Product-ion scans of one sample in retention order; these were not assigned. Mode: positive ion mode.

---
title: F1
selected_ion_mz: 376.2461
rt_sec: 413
mass_to_charge: [117.0719,119.0843,121.0983,130.0720,131.0870,133.0660,133.0994,145.0578,156.0369,156.0823,164.1058,170.0946,187.1415,204.0909,229.1124,230.0932,230.1427,234.0759,243.0989,244.1131,245.1121,246.1265,247.1152,248.0930,258.1162,260.1240,261.1189,264.1127,270.1300,272.1358,281.1012,286.1580,287.1643,316.2225,347.1259,376.2438]
abundance: [22,11,12,16,32,11,25,12,11,26,21,11,12,25,12,14,12,11,16,58,29,21,16,14,11,17,10,42,13,23,11,44,10,36,11,100]

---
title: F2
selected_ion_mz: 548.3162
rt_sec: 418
mass_to_charge: [113.0626,121.0975,126.0900,131.0817,151.0692,159.0846,175.0665,176.1395,177.0496,181.1039,185.1048,187.1192,188.1366,206.1244,207.1331,210.0242,231.1145,234.1416,252.1574,256.1297,279.1430,294.1510,316.1221,329.2128,376.1738,378.1693,413.1248,421.2706,436.1864,488.2917,489.2982,489.3569,514.2404,546.3265,546.3709,548.3185]
abundance: [21,14,22,14,17,14,14,14,14,20,17,17,21,14,36,13,21,57,17,16,16,20,25,18,25,15,16,14,22,48,21,16,14,18,18,100]

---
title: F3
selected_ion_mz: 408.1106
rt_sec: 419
mass_to_charge: [100.1102,129.0714,131.0891,136.0062,136.0308,151.0695,152.0741,152.0974,159.1163,165.0716,174.0775,177.0549,194.0670,195.1090,197.0821,199.1025,204.0858,209.0999,227.1039,239.0508,239.0782,239.1077,240.1089,241.1186,242.0756,242.1254,255.1275,271.0764,275.1170,283.2308,284.0550,290.2932,297.2885,375.2175,388.1881,406.0939]
abundance: [12,11,12,15,10,100,24,12,13,10,13,22,18,35,11,12,12,11,27,10,10,13,16,35,13,59,11,28,13,11,15,10,12,11,11,11]

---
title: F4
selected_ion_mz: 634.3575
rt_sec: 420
mass_to_charge: [107.0793,124.1306,151.1102,155.1606,161.0941,174.0920,184.0737,190.0460,203.1031,221.1075,225.1313,232.1579,233.1461,236.1463,242.1870,255.2050,257.2475,260.1690,261.1713,278.1714,293.1269,303.2501,315.1883,321.1585,333.2117,337.0557,338.1905,442.3277,459.3644,462.2184,514.3190,515.3233,574.3248,575.3397,589.4073,632.4211]
abundance: [28,30,38,28,50,28,32,37,28,30,28,39,53,35,28,30,30,100,65,49,31,29,33,26,27,35,36,27,26,84,32,49,70,41,27,31]

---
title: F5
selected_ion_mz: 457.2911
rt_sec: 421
mass_to_charge: [102.0648,105.0730,107.0868,109.1039,111.0757,117.0678,121.0763,121.0964,129.0700,132.0945,133.1086,136.0822,145.0877,150.1342,155.1156,159.0797,183.1119,190.1167,191.1291,201.1561,202.0595,203.1742,208.1000,211.1558,217.1563,224.1529,229.1333,245.2208,247.1714,249.0819,256.2124,259.1640,263.0336,329.2893,420.2420,457.2951]
abundance: [19,17,22,19,13,36,10,21,11,13,15,12,12,12,10,11,12,14,12,21,10,15,11,12,12,12,11,11,12,12,15,11,12,10,13,100]

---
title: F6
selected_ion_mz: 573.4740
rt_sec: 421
mass_to_charge: [105.0747,109.0992,111.0736,127.0718,131.0237,133.0966,135.1105,139.0782,139.1076,151.1462,161.1325,162.1387,165.1258,167.1379,171.1107,175.1580,179.1393,203.1342,217.1930,218.1967,235.1998,253.2158,254.2262,257.1715,259.1723,276.1702,283.2592,291.1605,373.2127,379.1768,469.3910,487.3980,487.4467,492.2188,492.2624,505.4165]
abundance: [19,31,17,27,17,32,21,17,20,29,20,19,21,17,20,19,20,17,100,22,77,38,16,16,18,18,16,22,17,16,21,26,20,22,25,17]

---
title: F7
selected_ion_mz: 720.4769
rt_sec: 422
mass_to_charge: [95.0461,131.0865,161.0967,163.0677,167.1116,169.1027,174.1239,184.0714,185.0715,191.1814,213.1553,286.1720,302.1232,303.1580,305.1976,346.1749,364.1768,365.2851,378.2300,387.2468,419.1501,444.2491,477.3293,488.2290,501.3060,544.7166,549.4830,551.5021,660.3375,660.3732,661.3710,688.4324,688.4548,689.4521,692.3793,717.4997]
abundance: [4,3,5,4,3,4,3,100,4,3,3,5,3,3,4,3,3,4,4,4,4,3,5,4,4,3,5,4,5,11,6,4,4,6,3,3]

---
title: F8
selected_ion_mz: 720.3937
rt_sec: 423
mass_to_charge: [112.1078,118.0706,138.0444,143.0796,160.0954,184.0703,191.1043,192.0634,193.1146,199.1602,219.0657,229.1134,241.0567,245.0986,255.1389,258.1808,279.1710,279.2202,286.1801,291.2325,299.1952,306.2276,346.1960,355.2669,382.2421,483.3897,548.2475,577.5002,590.3169,600.3447,606.2844,660.3753,661.3690,718.4874,718.7875,720.3928]
abundance: [6,6,6,10,6,60,6,7,7,6,6,6,6,8,8,8,6,6,17,6,6,6,8,7,6,9,8,11,6,11,6,22,12,6,6,100]

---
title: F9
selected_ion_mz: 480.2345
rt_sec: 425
mass_to_charge: [108.0928,117.0681,117.1078,128.1526,129.0504,129.0649,139.1096,151.1483,159.1151,187.1490,193.0871,207.0970,218.0886,234.1198,236.1319,243.0748,243.1116,244.1118,245.1179,246.1251,247.1295,256.1095,257.1160,258.1240,270.1227,340.7481,343.1640,347.1841,350.1556,352.2119,364.1723,388.2125,398.1826,478.2479,478.3953,480.2283]
abundance: [6,30,5,4,5,4,4,5,4,5,5,4,4,7,9,6,7,76,17,5,5,16,6,6,5,4,4,5,17,6,14,4,5,8,5,100]

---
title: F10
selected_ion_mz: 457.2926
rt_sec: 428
mass_to_charge: [95.0807,97.1008,105.0678,121.0995,123.1162,125.0588,134.0916,135.0430,135.1234,137.0554,147.0806,149.1432,155.0876,170.1047,175.1469,177.1060,181.1513,185.1314,189.1250,189.1606,191.1058,191.1711,193.0970,206.0732,230.1980,243.1825,257.1486,259.2382,263.2422,271.1644,277.1808,454.3342,455.2850,455.3309,455.3793,457.2914]
abundance: [8,8,13,5,8,6,5,10,8,7,9,6,7,7,7,7,5,7,5,9,7,9,6,6,6,7,8,5,5,7,5,14,8,8,6,100]

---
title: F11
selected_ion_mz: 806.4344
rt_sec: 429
mass_to_charge: [109.1149,111.0676,145.1024,184.0732,185.0737,189.0730,195.0141,208.1046,229.1166,233.1626,258.1624,266.1877,275.0941,277.2099,284.2001,310.1578,312.1982,313.2079,317.1386,330.2044,363.1963,391.2397,395.1351,404.1992,408.2232,441.3634,456.4831,496.3366,506.3407,551.2465,634.2995,691.4484,746.4188,747.4001,804.4037,806.4417]
abundance: [7,7,7,100,12,7,7,9,7,7,11,12,7,8,9,7,14,7,7,11,7,7,9,9,7,7,7,9,9,7,9,8,13,10,7,75]

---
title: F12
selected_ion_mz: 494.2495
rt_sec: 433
mass_to_charge: [105.0651,115.0471,117.0673,131.0757,137.0413,149.0200,155.0922,165.1237,168.0252,179.0826,189.1616,205.0981,217.1816,229.0917,231.1169,243.1061,244.1048,245.1120,246.1030,247.1113,248.0751,258.1096,263.0961,301.1643,301.2586,343.1451,361.1574,363.1933,364.1636,365.1708,377.1536,378.1820,429.2802,478.3228,492.2602,494.2492]
abundance: [7,8,62,7,7,7,10,7,6,7,6,10,6,10,14,19,52,19,12,7,6,10,7,7,6,8,12,6,7,6,13,10,7,6,39,100]

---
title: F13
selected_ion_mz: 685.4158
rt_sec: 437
mass_to_charge: [111.0415,119.1076,129.0540,131.0841,139.0509,141.0547,141.0916,145.0329,147.0674,147.1084,155.0984,162.0509,184.0791,189.1264,211.1356,212.1454,229.1412,230.1552,243.1374,253.1446,257.1653,284.1532,299.2074,313.2146,327.1562,329.2245,339.1768,349.2816,362.1927,364.2171,369.1575,439.2872,524.2166,590.5317,683.3788,683.4484]
abundance: [71,13,100,25,21,16,24,13,21,14,18,14,13,13,75,13,62,17,14,17,14,20,19,16,15,26,27,15,13,14,14,28,16,13,23,17]

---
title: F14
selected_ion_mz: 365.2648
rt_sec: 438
mass_to_charge: [105.0712,106.0742,116.0624,117.0687,119.0853,129.0681,131.0471,131.0876,132.0739,133.1042,157.0642,157.0896,157.1075,168.1349,169.1870,212.1158,223.0647,231.1147,232.1268,233.1338,250.1596,255.1134,257.1212,258.0969,262.1596,277.1982,280.1187,289.1585,294.9012,305.2178,310.1624,320.1432,326.2226,363.1133,363.2589,365.2646]
abundance: [12,12,8,29,33,9,15,8,7,8,10,5,11,7,7,7,7,7,11,11,9,8,12,5,5,7,6,6,5,6,8,7,6,8,6,100]

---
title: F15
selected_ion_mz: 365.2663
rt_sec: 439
mass_to_charge: [117.0723,118.0742,119.0856,125.0782,131.0555,133.0618,135.0434,145.0978,161.1379,165.0692,168.9878,175.1546,185.0845,201.1651,203.0888,204.0872,207.0793,216.0942,217.1131,231.0737,232.1178,233.0981,233.1290,245.0822,255.1237,257.1236,257.2189,261.1028,273.1112,299.9341,333.1315,333.3231,335.2610,348.1655,357.2590,365.2670]
abundance: [71,13,35,12,30,16,17,15,14,16,14,18,16,15,14,14,19,14,15,13,24,14,50,15,17,13,13,13,16,19,13,16,16,16,16,100]

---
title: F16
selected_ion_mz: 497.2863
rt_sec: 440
mass_to_charge: [117.0683,118.0741,119.0634,119.0839,131.0681,139.0785,140.0793,144.0992,155.1126,167.0693,173.0871,185.0805,187.0982,215.0903,217.1017,229.1522,232.1043,236.1008,243.1143,244.1203,245.1045,245.1257,255.1118,257.1238,284.2642,300.1762,344.1433,376.1640,378.1775,435.2721,459.2865,478.2492,494.2678,495.2065,495.2529,495.2834]
abundance: [57,33,21,29,20,21,20,25,21,40,20,48,22,26,22,21,26,21,26,44,50,48,19,24,21,21,20,30,23,20,22,19,74,20,68,100]

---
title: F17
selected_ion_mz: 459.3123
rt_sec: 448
mass_to_charge: [117.0140,125.0601,131.0835,135.1222,151.1050,152.0572,160.1152,165.0922,173.1216,175.1518,177.1014,181.0989,183.1100,187.1240,188.1443,189.1033,191.1171,203.2056,205.1089,216.1006,241.0549,244.1043,248.1425,251.1803,264.1725,271.1388,279.1621,285.1569,325.1383,339.1712,373.1497,385.3086,415.3638,424.3157,457.1639,457.3469]
abundance: [34,31,50,43,29,34,40,86,31,31,28,73,41,31,32,47,29,33,29,35,28,35,42,48,31,42,27,50,27,33,31,27,40,29,31,100]

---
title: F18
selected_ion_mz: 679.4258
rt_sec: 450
mass_to_charge: [115.0741,115.0937,119.0725,125.0942,129.0493,137.0954,141.0511,173.1405,175.1105,184.0760,184.1389,186.0990,188.1418,195.0961,209.0327,213.1282,241.1353,247.1138,253.1034,259.1977,265.1668,321.1510,324.1710,335.2782,348.2186,352.2876,376.2516,383.1434,383.2582,417.1734,423.2821,449.2716,543.3993,619.4529,677.2217,677.4338]
abundance: [29,35,23,23,28,24,23,22,39,100,24,27,24,29,23,24,24,35,25,28,22,24,25,25,24,22,24,34,50,29,30,24,23,27,22,46]

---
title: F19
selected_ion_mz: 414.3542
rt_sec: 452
mass_to_charge: [104.0667,104.1047,117.0575,119.0865,122.1064,123.1197,131.0715,135.1136,153.0657,157.0957,159.1107,161.1293,168.9998,172.0631,173.0936,174.0954,175.1059,179.1772,183.1200,190.0695,195.1265,198.0704,201.1633,212.1919,219.2140,230.1899,233.0937,239.1761,273.1759,282.2260,315.1803,329.2317,351.1282,394.3514,395.3547,409.3440]
abundance: [61,47,50,53,60,60,100,86,50,50,48,60,51,72,61,73,52,89,52,46,67,58,46,79,79,63,50,48,55,59,62,54,57,76,53,61]

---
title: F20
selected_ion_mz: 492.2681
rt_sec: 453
mass_to_charge: [117.0665,129.0736,131.0765,133.0991,143.1029,181.0537,187.1320,217.1012,230.1051,231.1696,243.0786,244.1133,245.0908,245.1131,246.1172,247.0743,249.1172,256.1108,257.1075,258.1198,258.1648,259.2054,261.1343,272.1510,277.1008,293.1608,323.8300,353.1305,360.1693,361.1424,376.2144,399.3485,453.3279,475.2838,479.2357,490.2037]
abundance: [32,8,14,19,8,7,7,12,7,9,8,100,10,22,14,7,7,8,10,19,8,7,7,8,9,7,8,8,17,12,12,10,7,7,11,8]

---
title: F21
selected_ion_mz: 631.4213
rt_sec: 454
mass_to_charge: [95.0883,117.0693,119.0829,121.0989,125.1130,129.0690,161.1273,169.0999,173.1257,187.1069,189.0864,216.1174,219.1475,229.1696,237.0896,241.1479,263.1145,267.1103,271.2210,303.1324,308.2913,317.2138,331.2004,332.1501,337.0240,347.1515,347.1970,350.1923,378.1750,381.1985,485.2141,504.1850,597.4132,628.4414,629.4229,631.4136]
abundance: [7,7,4,5,4,5,7,7,4,4,5,4,4,5,5,4,4,4,4,5,5,6,5,4,4,5,4,4,4,4,5,4,4,4,5,100]

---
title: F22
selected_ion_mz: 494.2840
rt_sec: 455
mass_to_charge: [105.0629,112.1158,115.0576,117.0635,119.0857,121.1087,124.9988,128.0754,130.0537,131.0478,131.0922,133.0955,145.1508,187.1415,191.0921,228.0901,230.0990,232.1154,233.1289,243.0989,244.0337,244.1072,245.1092,246.1157,248.0972,249.0989,258.1183,355.1519,359.2249,361.1778,363.1363,376.2042,443.3029,492.1995,492.2655,494.2834]
abundance: [3,2,2,9,4,2,2,2,3,3,2,5,2,2,2,2,3,2,2,3,2,24,20,3,3,2,3,2,2,2,2,4,2,2,39,100]

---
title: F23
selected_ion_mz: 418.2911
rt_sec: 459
mass_to_charge: [97.0684,117.0699,133.0942,133.1099,135.1299,137.0464,143.0968,147.1218,161.1252,177.1760,183.1147,187.1482,200.1551,207.2055,215.0813,222.1313,234.1237,236.1362,241.1020,251.1652,257.1904,261.1579,265.0695,268.1895,284.1874,304.1472,306.1460,306.1788,307.1533,323.3393,337.3273,363.3657,378.2152,379.2038,407.2420,408.6731]
abundance: [39,65,53,46,43,46,25,73,42,28,42,31,26,34,48,33,27,72,28,26,27,29,35,46,39,46,100,55,50,25,25,26,34,36,30,27]

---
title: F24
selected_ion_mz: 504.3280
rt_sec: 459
mass_to_charge: [124.1098,147.1151,148.1176,152.0372,160.1077,162.1373,163.0972,190.1236,191.1009,200.1260,206.1265,208.1284,209.1259,216.0919,218.1192,233.0150,234.0916,236.1186,237.1290,247.0799,252.1119,254.1380,305.1471,305.1778,330.1332,332.1769,346.1620,355.2200,375.2010,385.3169,387.2263,388.2430,392.1972,444.3046,445.3080,504.3218]
abundance: [8,7,6,5,6,5,8,20,5,6,5,14,9,19,11,5,7,31,7,5,5,9,5,7,5,14,6,5,5,6,5,8,19,49,15,100]

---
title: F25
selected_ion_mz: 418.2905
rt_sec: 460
mass_to_charge: [119.0873,142.0786,149.0608,169.1012,181.1000,187.0842,189.0758,221.1366,223.0477,223.1460,234.1565,252.1092,261.1071,287.1215,291.2975,296.1609,304.1707,306.1577,307.1695,313.2639,321.1839,332.1365,338.1585,338.2222,354.3092,361.0781,362.3268,378.2182,381.3417,399.3214,400.2133,401.1257,401.2929,416.4411,418.2914]
abundance: [15,10,5,12,8,10,8,8,15,8,9,8,9,12,6,6,10,25,10,8,5,12,9,9,9,10,3,9,6,4,7,4,9,7,100]

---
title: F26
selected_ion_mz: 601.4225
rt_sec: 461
mass_to_charge: [108.0867,117.0885,117.1219,139.1245,143.0468,149.1372,175.1268,184.0808,185.0982,189.1622,193.1542,194.1084,198.9444,215.1065,221.0732,233.1698,242.0513,301.1429,308.1605,319.1909,389.2484,390.2557,409.2542,447.2965,448.3124,505.3340,522.3975,527.4916,543.3818,547.4111,556.3771,563.4131,563.4876,582.4147,599.3229,599.4546]
abundance: [32,84,36,31,27,29,59,30,29,28,27,33,28,40,32,43,35,30,27,33,93,57,54,45,49,100,28,28,32,32,38,37,31,28,38,31]

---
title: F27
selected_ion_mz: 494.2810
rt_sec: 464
mass_to_charge: [105.0678,115.0527,117.0684,118.0767,131.0858,132.0829,133.0586,145.1077,163.1375,184.0768,187.1395,205.1033,225.1160,228.0971,229.0994,231.1144,242.0903,243.1052,244.1158,245.1168,246.1253,247.1286,248.1039,257.1220,257.2191,258.1299,260.1383,270.1385,308.3086,369.3511,377.2152,378.1615,388.2095,492.2677,492.3826,494.2798]
abundance: [9,4,23,6,10,4,5,4,4,8,5,5,5,4,7,4,4,6,13,10,5,5,4,5,6,5,4,4,4,4,4,4,6,83,5,100]

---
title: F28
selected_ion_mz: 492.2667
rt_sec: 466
mass_to_charge: [117.0684,119.0803,131.0835,132.0895,133.0984,145.1005,151.0761,180.0824,185.1026,197.1307,205.1088,216.0817,217.0301,225.1168,229.1077,231.1044,232.1152,233.1097,235.1413,241.0959,244.1068,245.1204,246.1271,247.1290,253.1786,257.1117,258.1183,261.1064,299.2069,308.2925,335.1459,346.1440,385.2812,388.2010,490.3936,492.2655]
abundance: [11,2,11,2,5,2,2,2,2,2,2,3,2,2,2,2,3,3,3,2,16,2,7,2,2,2,3,2,2,2,2,2,2,5,2,100]

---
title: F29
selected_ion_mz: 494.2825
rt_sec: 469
mass_to_charge: [115.0563,117.0692,117.1009,119.0670,119.0879,131.0811,133.1019,134.0989,145.1035,180.1119,207.0827,216.0890,221.0867,230.0977,232.1065,233.1032,244.1140,245.1156,246.0864,246.1242,247.1055,248.1314,270.1329,272.1271,281.1930,360.1322,362.1909,363.1862,376.1875,388.2200,389.2068,389.2316,402.2443,480.2649,492.2731,492.4029]
abundance: [3,17,4,3,4,16,12,3,6,4,3,4,4,6,4,3,24,14,4,11,5,4,6,5,5,4,4,4,5,4,4,6,5,4,100,4]

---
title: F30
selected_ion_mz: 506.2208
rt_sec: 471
mass_to_charge: [117.0724,119.0800,121.0997,125.0955,133.0484,133.1050,149.1235,177.0997,181.1042,184.0849,189.1099,190.8602,191.1409,192.1389,195.0563,199.0930,245.0826,258.1385,262.2372,276.1492,283.1827,289.2035,309.2758,310.2635,316.0785,325.2338,339.2437,356.1277,361.1744,373.1295,380.3070,395.0946,432.3480,450.1703,493.4063,506.2275]
abundance: [6,6,3,3,3,4,3,3,3,6,3,3,100,20,3,3,4,3,3,4,4,3,3,7,6,4,3,6,3,3,3,3,3,7,3,16]

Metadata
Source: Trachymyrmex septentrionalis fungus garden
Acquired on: maXis
Preparation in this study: Fungus gardens extracted with dichloromethane:methanol 2:1; UltiMate 3000 UPLC, Kinetex C18 1.7 um 50x2.1 mm column, maXis Q-TOF, ESI positive.
Sample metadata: latitude and longitude as deposited: 34.92 N, 79.35 W; method: reverse phase C18, ESI positive, maXis Q-TOF; material: fungus garden; extract: dichloromethane-methanol 2:1
Dataset: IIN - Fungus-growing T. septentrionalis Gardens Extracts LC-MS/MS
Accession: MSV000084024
